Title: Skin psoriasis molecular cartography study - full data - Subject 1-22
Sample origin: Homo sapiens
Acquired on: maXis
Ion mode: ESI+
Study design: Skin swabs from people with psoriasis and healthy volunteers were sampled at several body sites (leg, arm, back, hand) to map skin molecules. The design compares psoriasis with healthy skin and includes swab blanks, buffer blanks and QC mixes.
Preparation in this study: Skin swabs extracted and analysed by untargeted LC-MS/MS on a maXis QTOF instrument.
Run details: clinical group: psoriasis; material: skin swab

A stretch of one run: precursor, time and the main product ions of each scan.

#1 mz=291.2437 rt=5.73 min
(107.084;0.16) (112.111;0.11) (148.120;0.21) (149.130;0.23) (175.145;0.15) (209.165;0.26) (231.213;0.26) (242.247;0.13) (246.188;0.11) (248.240;0.05) (264.095;0.12) (287.876;0.07) (291.244;1.00)

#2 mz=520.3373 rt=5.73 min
(104.107;0.22) (175.132;0.06) (181.053;0.06) (184.071;0.76) (184.144;0.10) (185.077;0.07) (195.050;0.07) (205.151;0.10) (254.021;0.06) (258.113;0.11) (283.234;0.05) (319.227;0.07) (373.240;0.07) (411.250;0.06) (423.327;0.04) (430.166;0.07) (475.094;0.05) (483.241;0.03) (502.323;0.10) (503.345;0.04) (505.335;0.04) (505.386;0.05) (516.809;0.04) (517.386;0.04) (520.335;1.00)

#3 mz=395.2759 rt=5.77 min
(163.152;0.03) (180.172;0.04) (197.199;0.21) (198.189;0.04) (198.206;0.05) (279.230;0.02) (321.300;0.02) (377.354;0.39) (378.351;0.10) (379.363;0.02) (395.276;1.00)

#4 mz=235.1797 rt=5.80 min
(86.095;0.11) (235.180;1.00)

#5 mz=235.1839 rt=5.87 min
(86.096;1.00) (87.096;0.21) (125.031;0.05)

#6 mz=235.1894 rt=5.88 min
(86.095;1.00) (87.095;0.12) (136.048;0.07) (148.116;0.04) (168.999;0.06) (194.984;0.05) (217.147;0.07)

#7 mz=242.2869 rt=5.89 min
(125.038;0.10) (197.145;0.08) (225.216;0.08) (226.022;0.04) (226.187;0.06) (242.283;1.00)

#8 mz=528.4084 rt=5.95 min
(89.059;0.27) (117.088;0.28) (133.085;1.00) (173.138;0.28) (177.105;0.50) (179.072;0.14) (229.227;0.24) (270.052;0.28) (273.234;0.29) (277.093;0.14) (296.298;0.35) (306.938;0.24) (325.230;0.19) (329.028;0.22) (338.291;0.23) (365.145;0.22) (366.300;0.19) (371.079;0.22) (375.195;0.21) (387.287;0.29) (449.122;0.22) (450.130;0.19) (472.186;0.27) (511.387;0.76) (512.383;0.35) (513.229;0.25) (524.997;0.13) (526.343;0.16)

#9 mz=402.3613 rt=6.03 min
(151.100;0.15) (157.097;0.08) (222.051;0.12) (239.238;0.07) (247.917;0.09) (257.157;0.09) (263.858;0.09) (283.205;0.07) (283.268;0.78) (284.264;0.05) (285.265;0.16) (288.238;0.04) (297.310;0.13) (321.282;0.06) (335.990;0.11) (342.996;0.08) (347.173;0.07) (351.254;0.07) (382.154;0.14) (383.282;0.06) (387.208;0.05) (389.287;0.10) (398.659;0.06) (400.346;0.18) (402.363;1.00)

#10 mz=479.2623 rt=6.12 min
(115.077;0.06) (133.088;0.18) (143.144;0.07) (177.119;0.05) (195.102;0.06) (206.128;0.04) (289.355;0.02) (292.917;0.06) (337.211;0.03) (343.229;0.05) (420.232;0.07) (437.176;0.04) (463.437;0.03) (479.260;1.00)

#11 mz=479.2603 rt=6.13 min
(133.083;0.11) (193.165;0.09) (207.045;0.12) (209.237;0.02) (231.172;0.08) (257.135;0.07) (283.175;0.09) (318.133;0.03) (331.222;0.09) (332.331;0.07) (404.195;0.03) (421.078;0.05) (442.192;0.13) (473.992;0.05) (479.260;1.00)

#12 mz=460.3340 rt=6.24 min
(86.029;0.19) (102.881;0.14) (130.049;0.78) (131.055;0.31) (176.095;0.21) (177.108;0.20) (178.110;0.13) (203.146;0.27) (204.081;0.12) (215.127;0.19) (222.101;0.14) (232.077;0.13) (284.163;0.11) (285.240;0.23) (288.920;0.17) (311.322;0.19) (313.271;0.55) (314.280;0.13) (315.174;0.18) (324.293;0.15) (334.208;0.16) (397.178;0.13) (419.185;0.12) (424.295;0.11) (442.316;1.00) (443.329;0.35) (444.327;0.11) (458.259;0.14)

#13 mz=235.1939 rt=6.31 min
(86.097;1.00) (87.100;0.28) (193.055;0.10)

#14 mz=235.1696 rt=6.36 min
(86.097;1.00) (87.092;0.09) (166.188;0.09)

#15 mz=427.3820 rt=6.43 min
(324.326;1.00) (325.327;0.22)

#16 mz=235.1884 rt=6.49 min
(86.096;1.00) (155.078;0.17) (156.091;0.18)

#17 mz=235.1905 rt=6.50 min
(86.098;1.00) (87.103;0.27) (135.049;0.25) (218.060;0.07)

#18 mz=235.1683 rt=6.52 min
(86.096;1.00) (95.087;0.17) (203.878;0.15)

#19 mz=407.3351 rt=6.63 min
(89.061;0.30) (90.062;0.11) (107.072;0.18) (113.096;0.12) (127.144;0.16) (133.087;0.74) (177.101;0.08) (195.124;0.13) (213.220;0.12) (217.990;0.10) (239.147;1.00) (240.154;0.22) (257.241;0.25) (275.255;0.07) (301.264;0.27) (301.290;0.10) (316.301;0.05) (317.292;0.09) (325.267;0.21) (326.268;0.08) (327.253;0.08) (363.311;0.09) (405.028;0.10) (405.256;0.08)

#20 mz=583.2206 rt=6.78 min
(81.030;0.07) (87.045;0.13) (89.057;0.25) (99.078;0.11) (102.068;0.08) (115.074;0.12) (117.087;0.21) (133.085;0.49) (175.096;0.08) (175.133;0.16) (177.109;0.30) (181.086;0.05) (189.043;0.06) (199.121;0.10) (221.137;0.17) (223.122;0.06) (272.171;0.05) (283.174;0.10) (285.020;0.05) (286.018;0.05) (327.197;0.05) (407.303;0.05) (415.247;0.11) (501.361;0.06) (503.303;0.06) (563.377;0.05) (563.416;0.05) (583.219;1.00)

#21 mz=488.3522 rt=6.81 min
(89.063;0.19) (95.083;0.17) (101.099;0.16) (102.061;0.16) (130.055;0.55) (133.081;0.13) (137.132;0.12) (149.085;0.17) (177.105;0.15) (178.119;0.18) (189.067;0.16) (204.088;0.54) (206.157;0.12) (241.248;0.18) (266.995;0.14) (281.060;0.12) (341.297;0.25) (341.319;0.34) (342.311;0.21) (391.316;0.12) (391.351;0.14) (452.341;0.12) (459.268;0.12) (470.342;1.00) (470.384;0.12) (471.321;0.27) (471.364;0.43) (488.356;0.49)

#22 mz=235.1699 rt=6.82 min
(86.096;1.00) (131.930;0.19)

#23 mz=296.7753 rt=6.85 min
(151.137;0.05) (170.189;0.30) (180.171;0.05) (197.200;0.40) (198.185;1.00) (199.196;0.13)

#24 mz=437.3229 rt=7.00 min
(183.123;0.02) (195.114;0.01) (265.084;0.02) (289.110;0.04) (321.249;0.02) (339.149;0.03) (339.282;0.02) (403.205;0.02) (419.248;0.05) (420.246;0.04) (421.343;0.08) (422.947;0.01) (425.406;0.02) (434.340;0.02) (434.509;0.01) (435.208;0.02) (435.356;0.02) (437.325;1.00)

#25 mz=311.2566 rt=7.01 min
(97.102;0.15) (204.566;0.06) (311.255;1.00)

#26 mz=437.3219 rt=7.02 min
(169.132;0.08) (170.044;0.04) (189.111;0.04) (307.155;0.04) (329.236;0.03) (331.175;0.03) (339.275;0.03) (340.288;0.05) (358.306;0.05) (379.122;0.03) (402.318;0.05) (421.255;0.07) (421.343;0.04) (437.322;1.00)

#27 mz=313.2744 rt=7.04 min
(193.195;0.26) (253.237;0.13) (259.234;0.18) (295.256;0.20) (311.254;0.39) (313.278;1.00)

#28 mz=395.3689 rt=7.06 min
(81.072;0.09) (107.075;0.05) (117.069;0.05) (123.112;0.06) (131.076;0.06) (133.103;0.15) (139.145;0.06) (145.103;0.08) (146.102;0.06) (147.110;0.06) (159.115;0.19) (160.117;0.12) (173.136;0.19) (185.130;0.09) (187.139;0.05) (189.162;0.05) (201.163;0.05) (227.181;0.07) (240.102;0.09) (241.199;0.17) (247.252;0.06) (255.208;0.11) (268.099;0.07) (269.225;0.07) (290.303;0.07) (315.277;0.07) (353.285;0.06) (395.364;1.00)

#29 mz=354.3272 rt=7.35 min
(74.979;0.07) (97.049;0.09) (97.101;0.10) (99.060;0.10) (107.054;0.09) (113.075;0.11) (124.085;0.07) (136.086;0.08) (187.147;0.11) (243.204;0.06) (285.266;0.11) (313.295;0.22) (331.299;1.00) (332.285;0.05) (332.313;0.14) (339.293;0.06) (349.310;0.06) (351.284;0.05)

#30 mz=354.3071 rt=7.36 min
(95.018;0.15) (99.062;0.12) (115.061;0.20) (117.070;0.15) (131.085;0.07) (145.101;0.16) (177.126;0.09) (221.231;0.10) (231.164;0.08) (237.210;0.12) (251.124;0.07) (280.155;0.12) (296.115;0.08) (301.278;0.13) (303.276;0.07) (313.301;0.16) (314.292;0.26) (331.301;1.00) (331.914;0.10) (332.304;0.24) (333.295;0.13) (349.297;0.19)

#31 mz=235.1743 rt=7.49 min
(86.097;1.00) (135.114;0.13) (153.145;0.22) (177.089;0.30) (212.957;0.14)

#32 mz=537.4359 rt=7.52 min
(109.068;0.16) (111.119;0.13) (123.042;0.15) (127.111;0.14) (131.068;0.10) (133.086;0.80) (141.163;0.24) (148.053;0.10) (153.049;0.14) (175.132;0.12) (177.112;0.74) (221.137;0.13) (223.157;0.10) (230.208;0.11) (239.148;0.20) (255.271;0.18) (265.175;0.10) (281.050;0.10) (283.260;0.50) (299.059;0.16) (299.293;0.50) (310.200;0.10) (327.203;0.30) (344.310;0.11) (355.063;0.11) (425.320;0.12) (535.353;0.10) (537.437;1.00)

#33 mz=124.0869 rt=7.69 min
(123.090;0.04) (124.035;0.12) (124.087;1.00)

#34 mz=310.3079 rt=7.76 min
(97.097;0.11) (114.089;0.11) (135.113;0.08) (181.190;0.08) (198.187;0.11) (249.127;0.12) (293.279;0.11) (310.306;1.00)

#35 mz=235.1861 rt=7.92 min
(86.097;1.00)

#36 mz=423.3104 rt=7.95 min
(205.088;0.79) (251.195;0.79) (257.121;0.36) (267.167;0.47) (343.286;0.21) (351.185;0.60) (380.204;0.52) (409.278;0.83) (421.199;0.60) (421.300;1.00)

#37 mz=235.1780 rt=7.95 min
(86.097;0.13) (191.094;0.03) (235.181;1.00)

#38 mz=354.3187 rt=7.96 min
(93.037;0.11) (95.088;0.07) (97.103;0.08) (99.069;0.10) (113.079;0.06) (115.061;0.06) (117.079;0.05) (130.072;0.05) (135.090;0.07) (147.094;0.04) (149.102;0.04) (183.067;0.07) (191.146;0.06) (295.275;0.06) (297.950;0.04) (313.296;0.28) (314.305;0.05) (331.303;1.00) (331.368;0.05) (332.304;0.26) (333.301;0.05) (349.308;0.08) (354.321;0.73)

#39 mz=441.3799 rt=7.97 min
(99.046;0.43) (115.072;0.49) (147.114;0.19) (161.134;0.30) (177.127;0.76) (177.164;0.43) (191.150;0.37) (203.173;0.55) (211.927;0.30) (226.172;0.63) (247.195;0.45) (288.238;1.00) (295.151;0.45) (343.299;0.37) (381.323;0.30) (420.175;0.28) (439.194;0.26) (439.500;0.22)

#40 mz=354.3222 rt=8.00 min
(95.020;0.06) (97.047;0.08) (97.099;0.07) (99.062;0.22) (113.078;0.15) (115.052;0.06) (117.073;0.05) (132.091;0.06) (159.119;0.06) (161.095;0.05) (169.120;0.08) (175.146;0.05) (221.220;0.05) (261.217;0.06) (268.262;0.06) (272.154;0.04) (272.886;0.06) (313.171;0.06) (313.294;0.31) (314.298;0.07) (321.222;0.07) (331.306;0.60) (332.306;0.42) (333.293;0.06) (333.334;0.06) (349.316;0.04) (352.187;0.07) (354.317;1.00)

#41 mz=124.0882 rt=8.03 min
(109.066;0.03) (124.087;1.00)

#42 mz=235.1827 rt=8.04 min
(86.097;0.24) (233.589;0.01) (235.181;1.00)

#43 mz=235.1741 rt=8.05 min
(86.097;1.00) (87.101;0.05) (192.086;0.07)

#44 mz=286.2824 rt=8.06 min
(89.065;0.70) (109.100;0.48) (153.127;0.59) (170.164;0.43) (171.107;0.51) (228.205;0.45) (269.201;0.31) (284.325;0.62) (286.282;1.00)

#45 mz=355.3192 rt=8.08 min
(97.048;0.06) (98.054;0.05) (99.060;0.12) (113.075;0.06) (117.075;0.07) (121.064;0.06) (129.081;0.05) (131.090;0.21) (135.083;0.06) (147.084;0.09) (173.137;0.04) (183.174;0.06) (252.276;0.07) (255.235;0.05) (257.118;0.07) (313.296;0.30) (314.316;0.04) (317.137;0.06) (325.120;0.04) (331.260;0.09) (331.303;1.00) (332.303;0.36) (334.227;0.06) (339.239;0.07) (349.312;0.06) (353.260;0.04) (353.295;0.09) (355.320;0.24)

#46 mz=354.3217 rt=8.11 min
(87.029;0.06) (95.018;0.08) (111.120;0.05) (117.072;0.18) (119.073;0.04) (131.089;0.06) (135.115;0.04) (145.106;0.07) (147.082;0.06) (168.124;0.05) (211.052;0.04) (313.292;0.11) (331.302;1.00) (332.309;0.25) (333.303;0.08) (349.320;0.15) (354.321;0.84)

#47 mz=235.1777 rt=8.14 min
(86.096;0.14) (87.100;0.01) (172.112;0.01) (176.042;0.01) (235.180;1.00)

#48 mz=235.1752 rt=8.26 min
(86.098;1.00) (87.101;0.06) (175.912;0.07) (177.109;0.08) (192.088;0.08) (208.090;0.06)

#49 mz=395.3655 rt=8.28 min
(91.055;0.09) (93.074;0.06) (95.084;0.07) (105.067;0.05) (131.087;0.06) (146.105;0.04) (147.116;0.06) (157.102;0.05) (159.124;0.11) (165.160;0.06) (169.100;0.04) (189.165;0.06) (199.151;0.14) (201.171;0.06) (213.161;0.07) (241.199;0.04) (261.103;0.07) (275.272;0.05) (289.305;0.08) (338.342;0.06) (339.310;0.04) (353.321;0.08) (354.207;0.06) (393.298;0.05) (395.363;1.00)

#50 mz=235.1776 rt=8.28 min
(86.096;0.21) (193.138;0.01) (235.180;1.00)

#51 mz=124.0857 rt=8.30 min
(123.092;0.14) (124.039;0.12) (124.086;1.00) (124.119;0.01)
